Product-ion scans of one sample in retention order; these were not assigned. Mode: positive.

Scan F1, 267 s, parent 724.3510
396.027:571;
398.034:702;
568.246:905;
627.269:581;
637.243:560;
651.259:649;
680.294:565;
681.306:665;
706.309:497;
722.298:1000

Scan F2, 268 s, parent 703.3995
116.071:467;
270.109:389;
295.106:414;
366.143:587;
633.313:351;
652.297:625;
653.298:587;
682.320:423;
684.319:1000;
701.500:409

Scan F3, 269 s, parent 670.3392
224.045:165;
244.130:184;
280.108:187;
322.118:170;
583.235:417;
585.236:151;
638.282:1000;
639.288:521;
640.280:497;
668.293:989

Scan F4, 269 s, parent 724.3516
177.127:496;
249.090:744;
295.065:513;
327.197:487;
396.032:530;
568.238:1000;
640.258:547;
706.287:641;
708.309:709;
721.293:487

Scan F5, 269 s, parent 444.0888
168.196:94;
211.046:91;
229.018:82;
241.085:95;
255.214:82;
311.991:83;
355.128:228;
385.996:88;
406.147:108;
442.066:1000

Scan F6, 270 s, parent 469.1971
44.976:110;
116.050:122;
210.078:217;
363.798:112;
387.249:1000;
388.256:521;
389.262:128;
436.117:108;
467.171:358;
467.269:148

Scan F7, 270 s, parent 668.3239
242.096:268;
280.111:236;
455.189:146;
547.262:205;
565.226:171;
583.234:1000;
584.241:338;
585.234:357;
638.286:472;
640.285:169

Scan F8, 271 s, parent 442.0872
118.954:178;
138.095:162;
177.129:174;
209.139:178;
304.097:196;
331.670:171;
408.095:184;
422.056:184;
423.207:168;
440.057:1000

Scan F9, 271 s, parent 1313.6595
390.168:26;
448.415:27;
583.235:33;
612.381:38;
668.292:1000;
669.295:479;
669.366:28;
670.288:410;
671.293:139;
672.297:42

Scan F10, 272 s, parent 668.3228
547.258:266;
565.232:426;
583.240:1000;
584.243:631;
585.236:480;
632.314:350;
638.280:963;
639.281:286;
654.311:431;
666.765:251

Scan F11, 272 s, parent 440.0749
167.105:546;
322.131:577;
351.192:608;
360.273:546;
364.695:773;
373.216:526;
387.448:608;
402.060:732;
430.727:1000;
438.076:659

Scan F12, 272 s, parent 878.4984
167.106:482;
233.153:399;
457.102:225;
458.051:216;
458.117:221;
829.441:180;
860.445:1000;
861.450:279;
862.460:340;
863.463:187

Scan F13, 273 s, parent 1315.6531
348.984:59;
457.539:51;
520.329:54;
668.292:1000;
669.294:339;
670.284:357;
671.290:237;
715.294:49;
784.030:65;
1246.867:53

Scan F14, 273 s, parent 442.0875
151.136:44;
247.121:44;
385.022:60;
399.127:47;
399.211:96;
406.091:229;
408.089:69;
430.735:49;
440.054:1000;
440.158:60

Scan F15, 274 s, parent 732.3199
195.079:675;
238.094:727;
260.918:792;
313.237:818;
316.230:1000;
321.152:740;
442.069:935;
691.305:688;
692.268:766;
714.279:948

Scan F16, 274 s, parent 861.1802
408.100:64;
438.037:77;
440.055:583;
441.057:156;
442.065:1000;
443.060:218;
444.066:793;
445.070:191;
446.063:145;
448.064:79

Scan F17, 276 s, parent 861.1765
440.053:576;
441.057:188;
442.063:1000;
443.060:282;
444.064:716;
445.069:176;
446.064:152;
447.074:38;
844.462:37;
858.293:37

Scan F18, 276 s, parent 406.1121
156.059:505;
164.109:533;
174.142:477;
227.173:477;
286.122:505;
329.051:495;
332.130:654;
388.104:570;
404.052:710;
404.091:1000

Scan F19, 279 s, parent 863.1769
438.031:135;
440.050:198;
441.056:152;
442.061:729;
443.056:192;
443.070:244;
444.069:1000;
445.084:288;
446.073:297;
480.075:125

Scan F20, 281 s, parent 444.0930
107.088:180;
154.848:177;
175.145:256;
283.208:242;
342.128:185;
361.225:211;
386.160:166;
412.259:174;
442.064:1000;
442.138:275

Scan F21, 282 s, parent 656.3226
606.257:928;
607.257:246;
608.257:307;
609.261:185;
610.266:167;
622.239:257;
638.279:1000;
639.290:308;
640.286:795;
642.298:232

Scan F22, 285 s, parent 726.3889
428.208:363;
507.183:288;
561.238:297;
562.221:307;
604.245:1000;
605.248:618;
606.242:359;
659.368:481;
682.333:396;
683.319:288

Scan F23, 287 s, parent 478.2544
212.039:358;
357.181:263;
392.152:246;
398.056:284;
400.063:267;
401.231:298;
444.029:1000;
445.026:344;
446.026:344;
476.051:456

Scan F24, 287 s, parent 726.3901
253.143:162;
306.097:150;
308.133:124;
461.195:131;
561.226:127;
604.252:1000;
605.248:287;
682.330:165;
708.349:333;
709.346:126

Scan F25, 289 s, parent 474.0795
210.040:321;
252.053:679;
387.151:521;
393.161:353;
400.054:507;
440.037:348;
442.030:1000;
444.029:339;
472.007:353;
472.052:412

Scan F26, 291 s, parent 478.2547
369.025:601;
369.138:405;
400.057:1000;
402.054:393;
410.167:441;
420.291:756;
446.027:441;
475.730:417

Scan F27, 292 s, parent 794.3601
432.011:278;
434.001:288;
436.034:253;
651.269:348;
694.307:1000;
695.311:415;
696.316:498;
774.352:181;
776.317:205;
792.316:523

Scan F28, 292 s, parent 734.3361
265.192:1000;
289.062:705;
339.147:719;
357.149:705;
550.239:732;
550.653:817;
578.226:817;
645.248:887;
680.370:817;
718.281:916

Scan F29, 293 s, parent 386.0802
158.052:97;
159.040:94;
231.910:109;
276.000:97;
295.062:115;
336.180:107;
350.085:114;
354.080:125;
367.700:92;
384.066:1000

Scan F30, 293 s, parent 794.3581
339.167:179;
436.038:143;
438.029:307;
651.275:196;
678.250:177;
694.308:1000;
695.314:261;
696.298:231;
776.322:147;
792.319:524

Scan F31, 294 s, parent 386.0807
157.039:25;
259.084:27;
309.193:25;
340.081:22;
348.089:62;
349.095:53;
350.084:60;
351.088:24;
356.182:23;
384.066:1000

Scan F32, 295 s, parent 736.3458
578.277:100;
633.247:125;
635.236:101;
651.268:514;
652.269:98;
652.736:110;
653.264:120;
665.274:122;
693.291:131;
734.301:1000

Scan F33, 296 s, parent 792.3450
249.085:670;
432.009:1000;
433.019:774;
435.004:422;
436.005:474;
494.148:416;
694.307:503;
695.321:566;
748.289:451;
790.336:480

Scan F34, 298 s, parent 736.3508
152.035:225;
202.985:164;
382.051:240;
550.224:266;
633.245:232;
651.263:1000;
652.272:399;
653.267:660;
654.265:301;
734.298:653

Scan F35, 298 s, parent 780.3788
321.142:268;
652.269:319;
682.296:431;
697.251:333;
716.286:275;
734.303:1000;
735.303:366;
736.308:823;
766.362:250;
778.337:417

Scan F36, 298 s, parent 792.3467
432.005:925;
432.083:338;
433.998:1000;
435.996:343;
494.149:413;
694.305:371;
696.318:319;
728.288:531;
748.282:714;
788.358:404

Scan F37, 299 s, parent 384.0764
171.063:103;
197.091:95;
259.088:247;
265.105:95;
292.071:104;
330.131:139;
348.083:204;
365.322:95;
379.327:130;
382.048:1000

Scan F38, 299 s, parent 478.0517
345.150:38;
387.151:38;
388.152:36;
393.153:52;
410.164:47;
440.056:107;
441.052:42;
442.048:68;
444.085:43;
476.032:1000

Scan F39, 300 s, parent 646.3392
116.072:144;
184.102:232;
224.047:244;
244.130:338;
292.108:154;
596.289:148;
628.295:1000;
629.304:789;
630.302:564;
631.297:154

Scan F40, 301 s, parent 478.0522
439.042:20;
440.055:76;
442.053:64;
476.033:1000

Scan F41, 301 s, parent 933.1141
440.053:59;
442.051:60;
476.032:687;
477.034:154;
478.029:1000;
479.031:211;
480.026:441;
481.028:81;
482.023:73

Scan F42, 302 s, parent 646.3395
124.035:130;
210.029:108;
244.132:136;
276.164:132;
280.106:118;
282.105:146;
628.296:1000;
629.303:340;
630.299:345;
631.292:105

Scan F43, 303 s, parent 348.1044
151.107:569;
167.088:876;
173.039:908;
195.944:631;
245.111:677;
257.050:1000;
274.332:646;
344.227:615;
346.083:615;
346.142:692

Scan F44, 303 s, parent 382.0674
131.095:774;
149.051:790;
216.116:871;
276.016:823;
342.116:887;
351.110:823;
354.089:887;
355.724:1000;
364.786:823;
380.056:774

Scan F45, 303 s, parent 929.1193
440.055:74;
442.051:37;
476.033:938;
477.035:169;
478.030:1000;
479.032:156;
480.027:246;
481.027:25

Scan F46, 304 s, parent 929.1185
440.053:71;
442.050:50;
476.033:1000;
477.035:178;
478.030:952;
479.032:145;
480.027:221;
481.030:23

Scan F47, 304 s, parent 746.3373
249.088:805;
263.097:770;
288.922:778;
307.129:717;
325.132:593;
476.036:788;
478.024:584;
494.216:575;
590.231:1000;
716.311:859

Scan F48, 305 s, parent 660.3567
230.153:117;
292.108:87;
610.289:1000;
611.292:436;
612.289:390;
613.290:118;
642.315:889;
643.319:319;
644.314:320;
645.313:114

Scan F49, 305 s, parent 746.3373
249.087:834;
476.036:900;
478.032:842;
637.252:600;
684.259:592;
702.274:942;
703.282:659;
716.252:650;
728.286:1000;
742.364:575

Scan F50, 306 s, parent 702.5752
419.055:280;
420.060:312;
437.048:446;
438.045:818;
439.045:1000;
440.046:465;
458.029:322;
473.020:282;
474.020:443;
476.021:326

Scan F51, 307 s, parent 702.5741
420.057:313;
421.060:382;
437.043:265;
438.046:1000;
439.043:722;
440.043:247;
457.027:183;
474.020:278;
475.022:562;
476.017:371

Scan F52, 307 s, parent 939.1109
442.052:54;
444.051:53;
476.034:114;
477.036:47;
478.029:695;
479.031:243;
480.026:1000;
481.030:272;
482.024:435;
483.026:111

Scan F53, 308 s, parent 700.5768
420.056:349;
437.044:575;
438.044:796;
439.045:1000;
440.048:626;
474.021:500;
475.024:368;
476.023:329;
666.312:416;
698.340:316

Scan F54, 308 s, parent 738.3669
440.165:343;
666.272:368;
686.237:451;
703.251:348;
718.267:436;
720.318:682;
722.335:422;
724.364:378;
734.296:593;
736.303:1000

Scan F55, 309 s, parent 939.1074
442.052:53;
444.050:43;
476.028:125;
478.029:651;
479.031:305;
480.026:1000;
481.029:302;
482.023:415;
483.025:115;
484.022:43

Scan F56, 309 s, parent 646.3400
143.084:139;
189.074:204;
244.133:212;
276.158:189;
280.103:250;
326.105:245;
628.299:1000;
629.303:299;
630.294:354;
631.294:200

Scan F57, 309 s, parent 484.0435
115.060:28;
123.044:29;
157.040:71;
186.966:27;
193.095:37;
444.047:49;
445.048:46;
481.030:382;
482.023:1000;
482.109:35

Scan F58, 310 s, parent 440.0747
91.055:326;
326.097:337;
327.230:331;
329.148:337;
402.054:1000;
403.055:466;
404.063:466;
430.673:331;
438.030:685;
438.250:376

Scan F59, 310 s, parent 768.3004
275.098:198;
318.237:232;
436.151:225;
440.053:487;
442.050:669;
444.055:168;
492.188:193;
732.282:1000;
733.284:221;
734.282:391

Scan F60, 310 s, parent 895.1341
440.055:373;
441.055:72;
442.053:302;
444.050:88;
476.031:624;
477.033:119;
478.029:1000;
479.031:177;
480.025:301;
481.027:76

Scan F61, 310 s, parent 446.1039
127.112:49;
350.077:86;
372.129:65;
373.123:51;
392.057:85;
410.103:98;
415.032:47;
423.136:59;
443.055:286;
444.050:1000

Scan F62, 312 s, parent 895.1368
440.054:386;
441.055:96;
442.051:297;
443.054:77;
444.049:91;
476.031:903;
477.033:134;
478.028:1000;
479.031:256;
480.024:371

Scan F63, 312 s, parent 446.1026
117.062:29;
177.044:28;
236.010:33;
256.026:30;
380.953:31;
405.670:50;
408.112:73;
410.113:38;
443.052:458;
444.048:1000

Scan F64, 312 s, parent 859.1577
402.056:24;
438.032:49;
440.054:955;
441.057:133;
442.051:1000;
443.055:134;
444.049:213;
445.051:54;
446.047:23

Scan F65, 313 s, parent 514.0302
346.119:178;
437.046:104;
440.055:1000;
444.043:140;
446.044:105;
476.027:250;
478.024:186;
479.032:110;
480.028:124;
512.007:664

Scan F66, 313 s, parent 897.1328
440.052:357;
441.056:95;
442.051:481;
443.054:163;
444.047:113;
476.028:645;
477.036:180;
478.029:1000;
479.030:363;
480.025:521

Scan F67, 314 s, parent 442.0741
439.044:29;
440.056:1000

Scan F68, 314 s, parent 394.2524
200.058:794;
206.153:794;
263.119:746;
278.720:873;
279.066:1000;
297.082:858;
299.234:810;
307.061:810;
360.121:731;
363.680:746

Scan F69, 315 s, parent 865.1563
440.054:258;
441.055:102;
442.052:942;
443.057:353;
444.049:1000;
445.052:263;
446.048:197;
447.048:24;
447.088:22;
448.086:25

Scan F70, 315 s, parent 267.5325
97.989:347;
157.040:470;
160.966:361;
177.029:306;
191.084:507;
192.089:352;
229.012:1000;
230.010:443;
238.020:388;
250.029:370

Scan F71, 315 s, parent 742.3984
180.098:1000;
330.178:370;
442.052:381;
448.148:359;
604.251:354;
690.246:370;
702.283:359;
728.284:442;
738.302:392;
740.291:464

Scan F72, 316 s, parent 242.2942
116.972:755;
140.038:959;
147.948:959;
162.972:796;
177.932:918;
201.180:1000;
215.765:959;
221.139:816;
223.064:755;
240.021:837

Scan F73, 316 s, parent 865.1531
440.055:197;
441.056:136;
442.053:1000;
443.056:332;
444.051:687;
445.052:168;
446.046:135;
447.048:34

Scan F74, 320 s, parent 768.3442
330.124:408;
440.054:1000;
442.055:427;
612.235:408;
653.877:363;
697.305:395;
706.264:542;
750.336:389;
751.405:402;
766.331:484

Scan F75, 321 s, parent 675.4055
146.070:672;
193.130:929;
211.121:728;
261.131:757;
309.175:743;
384.204:771;
519.261:686;
592.021:714;
603.358:957;
662.245:1000

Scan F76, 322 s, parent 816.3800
178.100:459;
214.961:352;
332.134:327;
394.233:1000;
444.067:359;
660.286:490;
796.368:591;
799.330:359;
813.358:352;
814.394:346

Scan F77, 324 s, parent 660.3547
202.077:382;
230.151:371;
242.153:393;
292.110:455;
329.184:410;
432.235:360;
546.297:815;
610.286:540;
641.297:388;
642.306:1000

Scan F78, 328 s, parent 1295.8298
637.398:38;
638.396:27;
655.424:23;
659.378:1000;
660.379:447;
661.384:153

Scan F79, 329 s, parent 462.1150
175.004:284;
193.020:177;
234.043:414;
235.045:224;
236.042:508;
428.072:715;
430.066:1000;
431.067:220;
432.063:370;
434.065:169

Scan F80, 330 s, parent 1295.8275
659.378:1000;
660.379:398;
661.380:106

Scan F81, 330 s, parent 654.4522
134.095:274;
220.169:193;
288.155:296;
431.229:440;
448.311:268;
521.271:198;
537.267:333;
546.293:1000;
637.396:769;
638.398:438

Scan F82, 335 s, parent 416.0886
156.058:497;
157.039:516;
303.047:509;
344.038:547;
361.057:528;
376.061:773;
382.046:987;
384.046:541;
386.043:1000;
388.049:779

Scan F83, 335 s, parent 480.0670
400.039:110;
402.045:144;
418.202:73;
442.069:88;
443.100:98;
444.065:122;
445.077:98;
446.071:62;
446.102:78;
478.047:1000

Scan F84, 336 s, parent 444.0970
122.066:274;
132.090:269;
191.064:279;
363.070:353;
364.063:508;
398.715:328;
410.125:517;
412.122:363;
426.339:438;
442.072:1000

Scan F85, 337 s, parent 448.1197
382.054:208;
383.154:128;
384.037:98;
400.018:95;
410.121:278;
411.134:103;
412.123:398;
413.133:117;
446.019:103;
446.100:1000

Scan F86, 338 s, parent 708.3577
174.053:271;
294.150:325;
330.124:555;
332.124:419;
372.137:207;
676.300:1000;
677.306:757;
678.297:289;
679.307:227;
706.391:361

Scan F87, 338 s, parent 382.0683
108.968:296;
132.890:360;
152.061:540;
167.084:476;
295.117:328;
341.095:286;
344.064:296;
359.352:296;
374.144:291;
380.040:1000

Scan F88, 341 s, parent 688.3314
294.143:574;
318.147:446;
329.126:456;
330.122:1000;
333.127:456;
360.072:636;
487.197:953;
489.189:584;
670.292:856;
672.310:477

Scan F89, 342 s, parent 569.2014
179.078:395;
257.068:307;
327.230:307;
387.024:409;
388.024:326;
389.143:1000;
390.150:921;
391.148:335;
394.117:335;
453.974:302

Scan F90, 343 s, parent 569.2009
172.030:452;
219.084:285;
269.096:281;
325.113:448;
334.114:285;
384.055:294;
389.023:357;
389.144:1000;
390.025:629;
390.145:597

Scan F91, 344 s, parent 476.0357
380.053:28;
474.017:1000

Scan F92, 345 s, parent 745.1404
382.050:735;
382.231:32;
383.052:143;
383.234:28;
384.047:1000;
385.052:264;
386.044:377;
387.051:76;
388.049:52;
663.266:32

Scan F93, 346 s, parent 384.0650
382.051:1000;
382.235:322

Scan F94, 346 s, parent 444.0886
189.061:33;
201.125:48;
322.051:41;
362.063:59;
364.062:141;
366.072:47;
366.101:40;
425.029:39;
427.076:34;
442.072:1000

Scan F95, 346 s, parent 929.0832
474.017:565;
475.020:160;
476.014:1000;
477.015:200;
478.011:468;
479.013:83;
480.009:71;
480.047:51;
482.049:26

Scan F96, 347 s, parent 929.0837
474.018:728;
475.020:247;
476.015:1000;
477.017:278;
478.012:597;
479.014:112;
480.011:107;
480.042:114;
482.045:29

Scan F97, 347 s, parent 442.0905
191.000:615;
361.067:566;
362.069:656;
363.066:459;
364.058:1000;
369.128:500;
383.053:459;
398.189:476;
440.070:951;
440.247:484

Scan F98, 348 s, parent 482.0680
408.089:76;
417.973:43;
434.258:43;
442.078:56;
443.068:49;
444.069:117;
446.063:98;
479.011:377;
480.009:826;
480.042:1000

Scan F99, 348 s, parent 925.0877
474.017:1000;
475.019:227;
476.014:944;
477.017:135;
478.011:221;
479.013:24;
922.012:42

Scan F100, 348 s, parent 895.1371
440.067:405;
441.070:167;
442.067:1000;
443.071:244;
444.066:561;
446.063:214;
474.017:647;
475.021:168;
476.012:730;
478.011:384

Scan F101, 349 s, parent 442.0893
139.027:400;
164.985:359;
186.989:359;
191.005:428;
217.026:421;
284.012:352;
303.216:352;
362.061:359;
369.113:524;
440.067:1000

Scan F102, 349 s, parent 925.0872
474.016:1000;
475.019:162;
476.012:893;
477.016:129;
478.010:259;
479.012:32;
480.038:42;
922.007:51;
923.012:21

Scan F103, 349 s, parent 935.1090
442.066:151;
444.067:168;
474.015:341;
476.012:964;
477.013:319;
478.009:1000;
479.013:252;
480.043:978;
481.046:218;
482.042:500

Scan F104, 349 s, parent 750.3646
320.167:186;
339.155:199;
348.152:219;
402.142:217;
596.266:208;
708.311:197;
732.321:1000;
733.325:471;
734.318:258;
748.316:550

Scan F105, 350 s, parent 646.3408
224.046:353;
227.041:163;
244.131:335;
276.159:174;
280.107:297;
282.102:195;
478.014:183;
628.302:1000;
629.297:542;
630.295:335

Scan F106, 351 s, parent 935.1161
442.068:188;
474.013:225;
476.013:512;
477.011:207;
478.038:564;
479.009:263;
479.048:198;
480.044:1000;
481.046:223;
482.038:529

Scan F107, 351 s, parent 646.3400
216.133:152;
224.045:200;
226.056:192;
276.155:276;
280.108:169;
282.101:152;
628.300:1000;
629.300:576;
630.294:495;
631.299:286

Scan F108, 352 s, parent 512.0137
444.696:170;
446.101:191;
474.015:809;
475.012:167;
476.011:1000;
477.018:229;
478.006:196;
508.681:160;
509.991:621;
510.177:149

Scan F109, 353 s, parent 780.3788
295.121:560;
339.158:522;
448.095:477;
534.242:1000;
585.252:940;
588.256:485;
700.340:582;
734.311:545;
776.379:522;
778.313:821

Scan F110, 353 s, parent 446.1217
304.262:98;
365.142:151;
383.156:89;
410.125:1000;
411.128:224;
412.123:602;
414.114:125;
428.350:220;
429.355:95;
444.086:578

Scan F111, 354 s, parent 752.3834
192.136:719;
248.171:482;
547.218:352;
637.261:382;
708.312:382;
716.364:542;
740.343:392;
748.319:1000;
749.308:492;
750.311:558

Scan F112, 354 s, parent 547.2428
205.122:384;
245.117:130;
249.119:251;
250.129:129;
267.128:143;
321.176:258;
349.174:1000;
350.173:235;
359.179:150;
421.233:234

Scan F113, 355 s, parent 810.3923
412.114:496;
595.244:694;
680.296:504;
682.273:540;
692.296:555;
725.302:1000;
726.315:810;
764.354:562;
794.381:979;
808.334:657

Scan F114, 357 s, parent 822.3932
548.327:1000;
549.338:511;
648.265:542;
692.292:917;
693.285:390;
694.287:474;
726.289:332;
804.362:337;
807.391:374;
808.438:337

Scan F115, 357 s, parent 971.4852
476.264:32;
526.339:45;
548.329:1000;
548.420:45;
549.333:421;
550.335:104;
551.335:46;
713.783:32;
952.494:30;
969.506:39

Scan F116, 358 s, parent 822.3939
321.141:238;
548.330:279;
549.327:317;
648.269:277;
692.291:1000;
693.290:408;
694.284:542;
725.305:258;
762.333:238;
779.333:262

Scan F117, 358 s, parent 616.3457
265.128:82;
267.137:85;
349.172:166;
350.177:85;
421.231:203;
472.795:82;
539.720:85;
548.331:1000;
549.337:693;
550.338:159

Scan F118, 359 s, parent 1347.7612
548.332:82;
549.375:42;
560.284:48;
820.372:58;
822.227:47;
822.356:1000;
823.356:498;
824.352:597;
825.361:208;
826.373:39

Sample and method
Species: Cyanobacteria
MS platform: maXis
Preparation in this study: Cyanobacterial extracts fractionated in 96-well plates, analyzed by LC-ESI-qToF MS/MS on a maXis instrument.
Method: LC-ESI-qToF MS/MS, maXis
Title: Cyanobacteria
